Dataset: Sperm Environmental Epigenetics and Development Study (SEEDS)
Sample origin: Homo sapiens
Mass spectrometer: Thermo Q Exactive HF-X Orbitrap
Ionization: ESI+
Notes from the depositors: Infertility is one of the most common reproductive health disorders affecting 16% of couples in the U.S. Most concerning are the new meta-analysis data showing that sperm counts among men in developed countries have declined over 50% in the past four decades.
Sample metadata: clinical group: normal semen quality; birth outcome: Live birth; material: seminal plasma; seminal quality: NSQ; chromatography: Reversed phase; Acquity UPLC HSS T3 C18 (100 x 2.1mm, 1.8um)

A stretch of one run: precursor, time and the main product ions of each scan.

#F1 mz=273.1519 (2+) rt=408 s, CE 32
Mz = np.array([110.072, 156.077, 195.089, 202.060, 202.913, 213.099, 218.868, 219.874, 220.884, 230.907, 240.892, 246.050, 258.901, 297.185])
I = np.array([31, 25, 11, 8, 45, 20, 16, 8, 20, 20, 20, 20, 100, 11])

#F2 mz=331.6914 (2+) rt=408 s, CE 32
Mz = np.array([70.065, 72.081, 85.028, 110.071, 125.096, 171.102, 189.110, 213.097, 273.134, 308.687, 312.164, 313.678, 322.689, 331.690])
I = np.array([70, 100, 51, 88, 33, 35, 50, 55, 28, 30, 35, 28, 34, 38])

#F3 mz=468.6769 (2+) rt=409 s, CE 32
Mz = np.array([86.097, 88.040, 110.071, 156.102, 159.092, 188.071, 201.124, 205.098, 253.094, 459.669, 468.677, 480.170, 708.238, 750.277])
I = np.array([18, 9, 39, 9, 51, 23, 60, 9, 12, 9, 100, 12, 18, 10])

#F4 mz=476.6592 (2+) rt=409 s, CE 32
Mz = np.array([110.071, 130.065, 132.081, 159.092, 188.071, 272.104, 317.108, 329.617, 374.615, 410.142, 419.147, 467.654, 468.152, 476.660])
I = np.array([21, 22, 13, 100, 15, 9, 9, 11, 13, 10, 13, 35, 15, 50])

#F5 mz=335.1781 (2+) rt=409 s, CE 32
Mz = np.array([110.071, 119.049, 136.076, 147.044, 156.077, 297.185, 301.129, 315.197, 317.165, 317.670, 319.140, 326.175, 333.206, 470.262])
I = np.array([53, 19, 100, 12, 91, 23, 20, 32, 30, 17, 40, 15, 11, 23])

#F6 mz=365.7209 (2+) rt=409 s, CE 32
Mz = np.array([72.081, 84.045, 84.081, 86.097, 102.055, 129.069, 129.102, 148.061, 197.129, 215.140, 242.186, 247.129, 375.224, 488.310])
I = np.array([13, 22, 22, 65, 10, 18, 100, 19, 52, 16, 20, 17, 24, 16])

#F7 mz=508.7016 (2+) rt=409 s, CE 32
Mz = np.array([86.096, 110.071, 111.075, 120.066, 141.102, 156.077, 156.103, 201.124, 229.118, 253.093, 368.120, 462.288, 483.146, 788.283])
I = np.array([23, 60, 11, 10, 8, 13, 9, 100, 11, 15, 11, 31, 15, 19])

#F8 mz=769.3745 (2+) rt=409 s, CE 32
Mz = np.array([110.072, 120.081, 129.102, 136.076, 207.114, 235.107, 245.077, 685.678, 686.007, 691.680, 922.461, 1037.009, 1037.517, 1080.523])
I = np.array([15, 100, 28, 13, 22, 14, 15, 29, 14, 16, 29, 27, 14, 18])

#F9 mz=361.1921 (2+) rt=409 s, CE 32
Mz = np.array([64.267, 89.111, 110.071, 225.099, 257.618, 325.142, 343.165, 371.167])
I = np.array([40, 41, 84, 100, 43, 58, 76, 95])

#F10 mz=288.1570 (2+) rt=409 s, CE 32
Mz = np.array([60.045, 99.044, 110.071, 156.077, 167.092, 225.099, 243.108, 263.615, 270.150, 272.620, 279.153, 297.186, 315.197, 470.263])
I = np.array([33, 9, 61, 80, 8, 40, 39, 12, 15, 100, 30, 31, 25, 18])

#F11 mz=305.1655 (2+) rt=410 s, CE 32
Mz = np.array([60.045, 84.081, 106.050, 110.072, 120.081, 129.102, 162.091, 201.866, 202.872, 218.868, 220.884, 259.141, 281.687, 322.950])
I = np.array([27, 46, 83, 17, 100, 38, 20, 18, 40, 87, 40, 21, 26, 20])

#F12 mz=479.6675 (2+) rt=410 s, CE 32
Mz = np.array([70.065, 84.044, 84.081, 86.096, 110.072, 129.102, 130.047, 147.077, 157.060, 159.092, 434.285, 571.300, 571.624, 603.631])
I = np.array([24, 26, 30, 82, 100, 45, 23, 26, 19, 24, 22, 30, 25, 18])

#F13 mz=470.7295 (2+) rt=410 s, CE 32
Mz = np.array([72.081, 84.045, 84.081, 86.096, 87.055, 110.072, 120.081, 129.103, 136.077, 159.077, 172.614, 201.125, 221.104, 424.257])
I = np.array([24, 59, 46, 59, 17, 100, 85, 55, 37, 15, 15, 20, 18, 37])

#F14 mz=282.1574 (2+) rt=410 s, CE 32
Mz = np.array([110.071, 122.071, 156.077, 167.093, 178.061, 195.088, 213.097, 246.156, 253.881, 264.146, 272.619, 297.185, 300.062, 315.195])
I = np.array([62, 16, 82, 25, 16, 42, 100, 17, 12, 39, 11, 55, 27, 38])

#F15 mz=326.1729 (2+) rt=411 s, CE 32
Mz = np.array([91.054, 110.071, 119.049, 136.076, 147.044, 156.077, 297.185, 301.129, 315.196, 317.168, 317.674, 319.139, 470.261, 488.273])
I = np.array([10, 43, 17, 100, 13, 78, 20, 15, 21, 42, 13, 30, 25, 9])

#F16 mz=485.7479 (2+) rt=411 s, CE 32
Mz = np.array([84.045, 84.081, 86.096, 87.055, 88.039, 110.072, 129.102, 133.061, 156.077, 201.124, 462.295, 547.311, 571.663, 572.333])
I = np.array([47, 29, 48, 22, 28, 83, 35, 51, 39, 100, 24, 17, 17, 83])

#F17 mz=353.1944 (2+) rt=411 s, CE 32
Mz = np.array([60.045, 84.044, 86.097, 106.050, 110.072, 209.105, 240.099, 291.070, 297.183, 309.080, 317.087, 335.097, 335.188, 351.084])
I = np.array([29, 34, 100, 71, 42, 43, 34, 42, 19, 47, 26, 42, 29, 20])

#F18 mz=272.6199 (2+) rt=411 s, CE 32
Mz = np.array([85.028, 110.071, 156.077, 195.088, 202.912, 203.882, 213.104, 230.907, 240.892, 258.900, 264.148, 272.622, 297.185, 315.196])
I = np.array([100, 25, 33, 14, 20, 10, 40, 15, 9, 47, 12, 10, 19, 12])

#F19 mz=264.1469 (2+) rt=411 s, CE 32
Mz = np.array([110.071, 116.070, 121.084, 145.102, 146.105, 156.077, 160.120, 186.136, 188.115, 204.149, 206.127, 213.098, 228.148, 246.156])
I = np.array([18, 25, 18, 19, 30, 19, 14, 40, 21, 16, 44, 21, 40, 100])

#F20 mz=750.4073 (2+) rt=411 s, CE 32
Mz = np.array([129.102, 130.050, 147.077, 185.165, 213.159, 226.119, 231.097, 257.120, 258.108, 341.220, 403.230, 517.271, 588.311, 687.379])
I = np.array([100, 42, 64, 89, 52, 42, 40, 41, 38, 35, 45, 47, 100, 46])

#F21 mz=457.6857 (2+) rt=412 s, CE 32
Mz = np.array([86.096, 88.039, 110.071, 141.102, 156.076, 156.102, 159.090, 183.114, 201.124, 202.126, 229.119, 253.093, 367.136, 686.247])
I = np.array([28, 8, 31, 6, 5, 11, 5, 6, 100, 7, 11, 11, 5, 19])

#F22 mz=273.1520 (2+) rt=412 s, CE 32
Mz = np.array([85.029, 86.031, 110.071, 156.077, 202.876, 202.912, 213.100, 214.115, 218.868, 220.883, 230.907, 240.891, 258.901, 297.184])
I = np.array([40, 14, 19, 17, 10, 45, 13, 14, 20, 15, 19, 17, 100, 11])

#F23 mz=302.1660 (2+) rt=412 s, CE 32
Mz = np.array([70.065, 86.097, 130.065, 146.060, 156.077, 159.092, 188.071, 205.097, 268.140, 269.126, 270.158, 270.659, 284.160, 381.226])
I = np.array([25, 23, 52, 16, 14, 63, 67, 13, 49, 19, 100, 31, 33, 18])

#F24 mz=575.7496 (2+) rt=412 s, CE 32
Mz = np.array([84.044, 84.081, 86.096, 110.071, 120.080, 129.102, 136.075, 164.118, 209.140, 237.135, 253.092, 473.703, 474.209, 575.751])
I = np.array([9, 7, 20, 100, 6, 8, 13, 11, 27, 17, 7, 17, 5, 52])

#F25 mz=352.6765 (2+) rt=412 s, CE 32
Mz = np.array([60.045, 84.044, 86.096, 88.039, 106.050, 129.067, 201.123, 240.098, 280.075, 291.068, 309.076, 335.099, 355.120, 373.134])
I = np.array([29, 26, 100, 12, 79, 22, 13, 36, 10, 16, 12, 20, 35, 14])

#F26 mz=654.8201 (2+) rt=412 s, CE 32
Mz = np.array([110.071, 129.102, 187.108, 442.270, 479.715, 535.779, 549.782, 588.300, 588.803, 636.809, 645.815, 646.314, 654.821, 958.436])
I = np.array([29, 7, 16, 13, 9, 8, 12, 15, 6, 6, 66, 37, 100, 6])

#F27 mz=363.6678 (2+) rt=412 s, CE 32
Mz = np.array([60.045, 84.045, 86.097, 102.055, 106.050, 110.072, 128.032, 129.066, 240.100, 336.176, 354.191, 355.124, 377.108, 490.190])
I = np.array([37, 44, 100, 27, 54, 20, 50, 18, 27, 22, 21, 54, 30, 18])

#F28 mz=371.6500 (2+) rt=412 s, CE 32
Mz = np.array([60.045, 84.044, 86.097, 286.150, 298.615, 307.131, 319.130, 322.069, 353.110, 353.638, 354.132, 362.645, 363.145, 371.652])
I = np.array([11, 44, 27, 9, 16, 10, 18, 9, 16, 10, 30, 100, 44, 19])

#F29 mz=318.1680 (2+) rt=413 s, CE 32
Mz = np.array([84.045, 85.029, 102.056, 110.071, 156.077, 176.083, 221.103, 249.099, 267.109, 291.154, 297.185, 300.162, 315.197, 333.206])
I = np.array([23, 28, 15, 75, 75, 20, 50, 100, 93, 27, 59, 13, 60, 16])

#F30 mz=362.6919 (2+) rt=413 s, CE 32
Mz = np.array([60.045, 84.045, 102.055, 110.072, 130.050, 225.098, 326.671, 330.687, 335.678, 344.680, 345.180, 353.689, 362.693, 372.152])
I = np.array([100, 83, 68, 93, 30, 46, 41, 32, 76, 52, 34, 67, 34, 40])

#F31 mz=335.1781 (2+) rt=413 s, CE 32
Mz = np.array([52.937, 84.044, 87.479, 110.072, 136.076, 156.078, 261.063, 299.203, 301.133, 306.906, 315.196, 317.217, 319.142, 470.257])
I = np.array([17, 23, 16, 55, 100, 76, 18, 20, 27, 17, 26, 26, 42, 18])

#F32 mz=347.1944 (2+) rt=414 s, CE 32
Mz = np.array([70.065, 84.045, 110.071, 130.051, 185.092, 292.161, 306.674, 426.280, 444.286, 454.270, 529.311, 546.325, 547.317, 584.945])
I = np.array([20, 100, 24, 9, 8, 11, 8, 15, 18, 13, 9, 22, 10, 7])

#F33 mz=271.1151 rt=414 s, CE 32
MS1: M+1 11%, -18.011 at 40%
Mz = np.array([70.885, 84.960, 108.971, 123.043, 197.078, 200.918, 213.042, 228.914, 256.906, 257.906, 271.114])
I = np.array([9, 22, 11, 23, 56, 29, 11, 15, 37, 18, 100])

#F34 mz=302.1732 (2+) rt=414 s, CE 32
Mz = np.array([70.065, 86.096, 99.080, 110.072, 130.066, 156.077, 159.092, 188.071, 268.139, 269.127, 270.157, 270.660, 284.163, 293.167])
I = np.array([46, 22, 33, 19, 58, 32, 69, 73, 48, 20, 100, 39, 71, 26])

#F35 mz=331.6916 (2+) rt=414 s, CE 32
Mz = np.array([72.081, 84.081, 110.072, 166.063, 213.099, 237.130, 297.188, 302.791, 308.693, 313.181, 315.198, 322.690, 442.270, 545.308])
I = np.array([100, 26, 66, 26, 25, 29, 15, 21, 33, 24, 26, 26, 21, 22])

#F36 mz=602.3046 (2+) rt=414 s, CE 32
Mz = np.array([84.044, 84.080, 86.097, 101.071, 110.072, 129.102, 136.076, 232.141, 239.138, 460.279, 462.289, 585.318, 593.796, 602.305])
I = np.array([17, 6, 9, 8, 20, 8, 7, 12, 5, 7, 8, 5, 5, 100])

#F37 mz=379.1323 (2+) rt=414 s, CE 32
Mz = np.array([84.081, 97.569, 110.071, 115.032, 163.363, 370.226, 370.719, 421.232, 614.121])
I = np.array([53, 25, 100, 34, 27, 75, 32, 30, 30])

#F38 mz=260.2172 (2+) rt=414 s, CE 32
Mz = np.array([60.081, 85.029, 168.926, 183.912, 185.928, 201.112, 201.658, 203.940, 210.174, 213.922, 213.961, 227.938, 231.970, 251.705])
I = np.array([10, 100, 14, 20, 19, 29, 10, 19, 7, 9, 22, 17, 15, 8])

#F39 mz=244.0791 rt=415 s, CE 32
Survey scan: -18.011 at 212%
Mz = np.array([84.960, 181.916, 185.910, 191.134, 229.930, 244.076])
I = np.array([14, 29, 31, 10, 22, 100])

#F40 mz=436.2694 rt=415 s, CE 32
Mz = np.array([70.065, 81.069, 84.081, 110.071, 136.076, 436.267])
I = np.array([49, 14, 25, 29, 15, 100])

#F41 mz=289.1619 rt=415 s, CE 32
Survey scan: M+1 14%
Mz = np.array([84.960, 108.082, 194.938, 242.926, 289.163])
I = np.array([1, 1, 1, 1, 100])

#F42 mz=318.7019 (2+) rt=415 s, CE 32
Mz = np.array([85.029, 86.096, 110.071, 132.103, 156.077, 159.077, 187.072, 202.875, 218.868, 220.883, 266.164, 284.169, 309.695, 322.956])
I = np.array([19, 41, 76, 33, 43, 100, 74, 19, 31, 31, 23, 48, 17, 22])

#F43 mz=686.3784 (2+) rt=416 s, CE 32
Mz = np.array([101.071, 129.102, 147.077, 185.165, 213.160, 226.119, 275.171, 389.214, 460.252, 559.321, 571.299, 580.303, 686.369, 1031.539])
I = np.array([61, 87, 44, 100, 46, 47, 38, 29, 59, 27, 31, 25, 28, 35])

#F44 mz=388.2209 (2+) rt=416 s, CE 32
Mz = np.array([70.065, 84.044, 91.541, 110.072, 120.081, 156.078, 286.148, 347.211, 370.214, 370.716, 379.215, 379.714, 388.220, 570.411])
I = np.array([17, 14, 10, 45, 36, 16, 15, 11, 43, 21, 69, 25, 100, 9])

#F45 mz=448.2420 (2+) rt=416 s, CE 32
Mz = np.array([70.065, 71.047, 72.081, 84.081, 86.096, 110.072, 129.103, 134.044, 195.087, 272.134, 442.593, 448.247, 543.239, 747.662])
I = np.array([20, 8, 10, 22, 10, 48, 35, 10, 31, 39, 8, 100, 11, 8])

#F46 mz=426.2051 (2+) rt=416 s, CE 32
Mz = np.array([84.045, 102.054, 110.071, 243.107, 279.175, 297.185, 315.197, 350.144, 378.137, 390.180, 390.683, 465.173, 483.183, 484.188])
I = np.array([36, 18, 100, 20, 15, 51, 22, 14, 25, 23, 13, 18, 85, 14])

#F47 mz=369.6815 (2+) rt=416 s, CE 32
Mz = np.array([54.417, 70.029, 81.069, 84.044, 88.039, 110.072, 135.117, 147.116, 161.133, 351.679, 362.410, 386.129, 386.739, 605.314])
I = np.array([23, 56, 30, 25, 100, 61, 29, 44, 41, 30, 25, 25, 22, 24])

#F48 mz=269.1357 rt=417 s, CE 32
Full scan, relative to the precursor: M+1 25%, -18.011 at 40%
Mz = np.array([119.944, 123.042, 164.936, 181.084, 205.979, 215.183])
I = np.array([16, 56, 14, 100, 14, 14])

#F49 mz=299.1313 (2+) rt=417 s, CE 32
Mz = np.array([55.055, 72.081, 130.065, 226.595, 227.096, 249.596, 281.050, 283.041, 285.025, 299.132, 301.060, 351.137, 369.144, 498.188])
I = np.array([5, 70, 7, 26, 5, 5, 14, 8, 5, 100, 27, 8, 10, 24])

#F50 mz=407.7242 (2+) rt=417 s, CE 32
Mz = np.array([70.029, 70.065, 86.096, 116.071, 129.066, 133.061, 203.103, 239.150, 244.093, 349.183, 350.187, 472.286, 499.265, 571.359])
I = np.array([11, 40, 9, 12, 7, 28, 28, 9, 19, 100, 15, 9, 8, 20])

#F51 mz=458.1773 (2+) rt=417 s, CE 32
Mz = np.array([72.081, 86.096, 88.039, 110.071, 129.102, 141.103, 156.102, 201.123, 202.128, 229.118, 253.093, 368.124, 483.148, 687.243])
I = np.array([13, 39, 7, 37, 9, 10, 12, 100, 8, 9, 14, 8, 9, 19])

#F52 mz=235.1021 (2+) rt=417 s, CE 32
Mz = np.array([55.733, 64.783, 86.096, 171.112, 179.110, 188.968, 202.892, 207.054, 220.907, 220.983, 356.111])
I = np.array([25, 24, 100, 27, 36, 27, 25, 31, 31, 54, 43])

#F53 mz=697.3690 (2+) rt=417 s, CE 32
Mz = np.array([101.071, 110.071, 129.102, 130.049, 136.075, 147.077, 185.166, 223.108, 235.145, 685.589, 685.843, 692.345, 697.364, 845.106])
I = np.array([19, 48, 36, 18, 43, 19, 15, 37, 14, 31, 18, 17, 100, 13])

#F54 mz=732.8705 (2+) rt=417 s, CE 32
Mz = np.array([110.072, 119.082, 129.103, 136.076, 147.077, 195.077, 226.121, 230.113, 245.077, 358.163, 666.323, 732.876, 765.386, 1235.629])
I = np.array([73, 89, 74, 74, 30, 41, 29, 80, 43, 30, 62, 100, 39, 38])

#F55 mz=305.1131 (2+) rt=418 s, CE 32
Mz = np.array([67.935, 84.044, 201.864, 202.876, 218.868, 220.885, 230.866, 234.899, 259.146, 261.601, 287.165, 290.960, 302.835, 479.300])
I = np.array([17, 47, 16, 47, 100, 65, 19, 17, 28, 20, 36, 16, 21, 18])

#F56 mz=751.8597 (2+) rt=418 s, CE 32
Mz = np.array([110.072, 129.102, 130.050, 136.076, 147.076, 185.165, 217.083, 245.078, 259.093, 284.136, 358.157, 742.839, 745.348, 770.337])
I = np.array([100, 58, 22, 34, 28, 23, 21, 44, 12, 13, 29, 14, 12, 14])

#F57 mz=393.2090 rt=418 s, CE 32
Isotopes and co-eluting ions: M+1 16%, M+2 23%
Mz = np.array([216.088, 393.210])
I = np.array([1, 100])

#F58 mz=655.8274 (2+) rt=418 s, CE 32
Mz = np.array([101.071, 110.072, 129.103, 130.051, 136.076, 147.077, 156.077, 185.165, 195.083, 201.124, 203.102, 460.284, 462.295, 708.340])
I = np.array([23, 100, 32, 32, 22, 32, 17, 21, 15, 24, 9, 12, 11, 9])

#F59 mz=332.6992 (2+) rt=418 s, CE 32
Mz = np.array([72.081, 110.071, 156.596, 213.098, 300.697, 305.689, 309.697, 310.202, 312.170, 315.195, 426.279, 444.286, 529.304, 547.313])
I = np.array([100, 54, 14, 23, 18, 12, 59, 16, 28, 21, 13, 26, 10, 40])

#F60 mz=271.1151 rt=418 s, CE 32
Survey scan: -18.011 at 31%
Mz = np.array([84.960, 120.967, 197.079, 200.916, 256.906, 271.115])
I = np.array([24, 16, 35, 31, 52, 100])

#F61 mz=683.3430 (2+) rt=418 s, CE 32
Mz = np.array([101.071, 102.056, 110.072, 129.067, 129.102, 130.050, 136.077, 147.077, 181.062, 223.108, 227.067, 244.093, 469.203, 683.340])
I = np.array([27, 15, 91, 11, 79, 14, 27, 19, 12, 19, 12, 18, 14, 100])

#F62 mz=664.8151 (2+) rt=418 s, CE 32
Mz = np.array([110.072, 130.048, 147.077, 159.092, 186.124, 213.098, 462.297, 563.786, 564.288, 627.300, 889.995, 1017.466, 1088.541, 1116.538])
I = np.array([100, 11, 14, 11, 28, 50, 17, 16, 8, 14, 8, 9, 9, 16])

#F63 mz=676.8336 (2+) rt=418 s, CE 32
Mz = np.array([101.071, 110.071, 129.103, 136.076, 157.097, 185.094, 204.134, 235.119, 438.245, 564.777, 565.276, 667.825, 676.832, 1031.513])
I = np.array([19, 76, 20, 21, 19, 14, 18, 22, 35, 73, 26, 12, 100, 18])

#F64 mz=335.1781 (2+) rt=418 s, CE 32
Mz = np.array([91.055, 110.072, 119.050, 136.076, 147.044, 156.077, 297.186, 299.202, 301.132, 315.197, 317.164, 319.140, 326.174, 488.271])
I = np.array([12, 37, 12, 100, 10, 70, 11, 10, 15, 27, 11, 34, 25, 22])

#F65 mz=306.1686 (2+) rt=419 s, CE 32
Mz = np.array([57.406, 75.373, 86.096, 110.071, 141.102, 213.098, 219.867, 243.917, 404.070])
I = np.array([11, 12, 100, 45, 24, 61, 23, 14, 14])

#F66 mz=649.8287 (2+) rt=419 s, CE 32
Mz = np.array([101.072, 102.055, 110.071, 129.102, 130.050, 147.076, 156.077, 201.123, 241.081, 259.092, 471.172, 584.263, 616.340, 643.342])
I = np.array([38, 72, 80, 100, 71, 66, 29, 41, 39, 35, 55, 37, 41, 31])

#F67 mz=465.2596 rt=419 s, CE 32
Mz = np.array([70.065, 72.080, 84.044, 84.081, 86.096, 110.071, 129.102, 302.757, 302.826, 465.264])
I = np.array([17, 21, 14, 18, 23, 44, 17, 13, 13, 100])

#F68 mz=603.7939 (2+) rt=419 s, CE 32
Mz = np.array([84.045, 84.081, 86.096, 102.055, 110.071, 129.102, 136.076, 235.144, 460.280, 461.285, 506.286, 585.328, 586.331, 716.384])
I = np.array([14, 11, 32, 8, 43, 14, 35, 10, 100, 18, 11, 66, 18, 7])

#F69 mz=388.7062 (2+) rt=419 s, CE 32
Mz = np.array([69.035, 70.065, 84.045, 84.580, 89.060, 110.071, 120.081, 133.086, 136.075, 244.754, 371.224, 769.474])
I = np.array([15, 26, 16, 16, 68, 53, 100, 59, 23, 17, 39, 17])

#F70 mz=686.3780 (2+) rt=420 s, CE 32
Mz = np.array([101.071, 110.072, 129.102, 131.118, 136.076, 231.099, 242.152, 253.093, 483.149, 674.667, 680.354, 680.681, 908.496, 908.957])
I = np.array([17, 100, 35, 25, 19, 16, 24, 15, 20, 15, 17, 16, 45, 35])

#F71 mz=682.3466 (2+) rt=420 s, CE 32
Mz = np.array([129.102, 136.076, 226.082, 227.066, 243.143, 244.092, 356.111, 373.135, 469.196, 486.221, 666.321, 673.341, 673.840, 765.390])
I = np.array([100, 83, 60, 65, 56, 84, 59, 78, 69, 49, 96, 72, 52, 57])

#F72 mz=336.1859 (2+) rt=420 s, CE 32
Mz = np.array([110.071, 119.049, 136.076, 137.080, 156.077, 299.201, 304.177, 309.171, 313.184, 318.175, 319.140, 444.285, 462.295, 472.281])
I = np.array([36, 9, 100, 6, 46, 7, 9, 12, 8, 18, 19, 16, 8, 7])

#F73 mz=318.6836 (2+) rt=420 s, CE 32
Mz = np.array([84.045, 86.096, 110.071, 136.076, 156.077, 188.071, 205.096, 221.104, 249.098, 267.107, 289.218, 291.667, 292.163, 309.675])
I = np.array([18, 64, 72, 33, 100, 70, 76, 14, 27, 22, 15, 26, 33, 15])

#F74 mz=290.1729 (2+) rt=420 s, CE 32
Mz = np.array([110.071, 156.077, 201.115, 209.105, 218.869, 227.114, 263.157, 272.162, 272.667, 317.212, 444.287, 462.298, 472.283, 490.286])
I = np.array([83, 100, 22, 18, 15, 67, 28, 36, 13, 14, 32, 15, 17, 14])

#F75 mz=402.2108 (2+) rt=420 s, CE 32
Mz = np.array([72.081, 84.081, 86.096, 87.055, 110.071, 130.050, 133.061, 203.102, 215.142, 216.130, 231.099, 259.093, 360.140, 473.221])
I = np.array([50, 13, 14, 20, 9, 9, 100, 26, 7, 7, 34, 7, 26, 14])

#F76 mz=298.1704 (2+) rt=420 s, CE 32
Mz = np.array([60.045, 110.071, 156.077, 159.118, 225.098, 243.108, 245.120, 271.154, 280.160, 282.051, 284.032, 300.062, 301.058, 444.285])
I = np.array([34, 52, 52, 14, 28, 52, 26, 41, 43, 21, 17, 100, 20, 16])

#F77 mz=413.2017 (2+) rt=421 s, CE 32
Mz = np.array([70.065, 72.081, 74.061, 84.044, 86.096, 133.061, 185.095, 189.016, 203.104, 231.100, 301.144, 354.655, 595.305, 724.337])
I = np.array([75, 40, 71, 32, 39, 27, 21, 24, 66, 29, 100, 28, 49, 22])

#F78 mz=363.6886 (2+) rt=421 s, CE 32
Mz = np.array([110.071, 122.072, 136.076, 165.054, 167.093, 178.061, 182.081, 195.087, 297.185, 315.195, 319.140, 345.678, 354.685, 376.161])
I = np.array([78, 28, 100, 28, 45, 36, 39, 99, 43, 48, 18, 48, 26, 36])

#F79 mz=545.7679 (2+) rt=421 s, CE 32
Mz = np.array([120.081, 249.123, 267.134, 356.162, 390.194, 398.707, 399.208, 404.191, 412.704, 500.224, 614.265, 796.406, 824.402, 825.402])
I = np.array([100, 12, 29, 9, 10, 44, 13, 9, 11, 12, 35, 11, 30, 10])

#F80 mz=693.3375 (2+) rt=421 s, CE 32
Mz = np.array([101.071, 110.072, 129.103, 130.050, 147.077, 181.061, 227.066, 684.333, 684.826, 685.318, 688.311, 693.341, 787.369, 900.456])
I = np.array([9, 15, 10, 9, 8, 6, 6, 23, 36, 15, 7, 100, 8, 7])

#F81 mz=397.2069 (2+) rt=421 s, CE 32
Mz = np.array([72.383, 84.045, 84.081, 110.071, 129.101, 350.628, 583.309])
I = np.array([20, 21, 61, 29, 100, 20, 24])

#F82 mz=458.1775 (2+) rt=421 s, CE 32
Mz = np.array([86.096, 88.040, 110.071, 141.102, 156.102, 183.113, 201.123, 202.127, 229.118, 253.093, 368.120, 483.147, 687.237, 688.239])
I = np.array([23, 6, 34, 8, 12, 5, 100, 6, 7, 13, 10, 11, 26, 6])

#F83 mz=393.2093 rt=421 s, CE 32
Mz = np.array([84.044, 86.096, 110.070, 216.087, 300.111, 343.248, 393.209])
I = np.array([3, 4, 4, 3, 3, 3, 100])

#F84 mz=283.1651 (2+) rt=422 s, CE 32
Mz = np.array([110.072, 156.077, 159.117, 195.086, 201.127, 213.098, 216.118, 230.116, 256.149, 265.154, 265.658, 285.013, 301.058, 444.289])
I = np.array([73, 72, 16, 22, 18, 100, 19, 16, 32, 71, 19, 30, 25, 12])

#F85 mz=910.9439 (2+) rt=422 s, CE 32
Mz = np.array([129.102, 187.144, 197.130, 308.161, 326.171, 411.261, 691.820, 692.316, 844.910, 902.425, 902.924, 910.934, 1382.614, 1383.610])
I = np.array([12, 8, 7, 6, 18, 7, 30, 16, 7, 13, 10, 100, 20, 10])

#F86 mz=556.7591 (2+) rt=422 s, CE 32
Mz = np.array([86.097, 87.055, 110.072, 120.081, 366.102, 409.700, 483.228, 506.236, 506.736, 525.759, 548.245, 548.746, 556.759, 619.222])
I = np.array([2, 3, 4, 7, 4, 3, 3, 10, 4, 5, 6, 4, 100, 4])

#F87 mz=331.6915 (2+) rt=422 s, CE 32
Mz = np.array([72.081, 110.072, 166.061, 209.141, 213.096, 220.107, 237.134, 297.183, 304.677, 312.167, 313.682, 314.182, 509.277, 527.288])
I = np.array([97, 82, 35, 15, 81, 25, 66, 28, 27, 100, 76, 27, 16, 22])

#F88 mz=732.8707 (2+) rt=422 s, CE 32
Mz = np.array([119.082, 129.102, 136.076, 147.076, 195.077, 226.120, 230.114, 243.144, 245.077, 345.140, 358.161, 389.211, 666.320, 765.390])
I = np.array([100, 78, 61, 39, 43, 39, 93, 40, 54, 44, 42, 36, 68, 39])

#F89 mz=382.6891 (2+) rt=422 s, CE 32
Mz = np.array([70.065, 74.060, 84.045, 87.055, 88.039, 102.055, 110.072, 120.065, 120.081, 156.077, 183.149, 254.124, 297.185, 396.153])
I = np.array([60, 34, 33, 58, 19, 20, 61, 18, 84, 89, 21, 20, 43, 100])

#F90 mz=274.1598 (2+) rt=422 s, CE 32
Mz = np.array([85.028, 110.072, 121.029, 151.040, 156.078, 167.034, 172.061, 179.035, 195.089, 196.061, 197.045, 213.098, 256.151, 265.155])
I = np.array([26, 81, 100, 31, 74, 86, 21, 34, 21, 30, 72, 100, 19, 32])

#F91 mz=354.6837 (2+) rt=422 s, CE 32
Mz = np.array([110.071, 136.076, 165.054, 167.092, 178.061, 182.082, 195.088, 297.185, 315.198, 345.678, 346.178, 354.682, 376.162, 509.276])
I = np.array([100, 90, 33, 37, 29, 39, 86, 52, 49, 57, 31, 37, 36, 23])
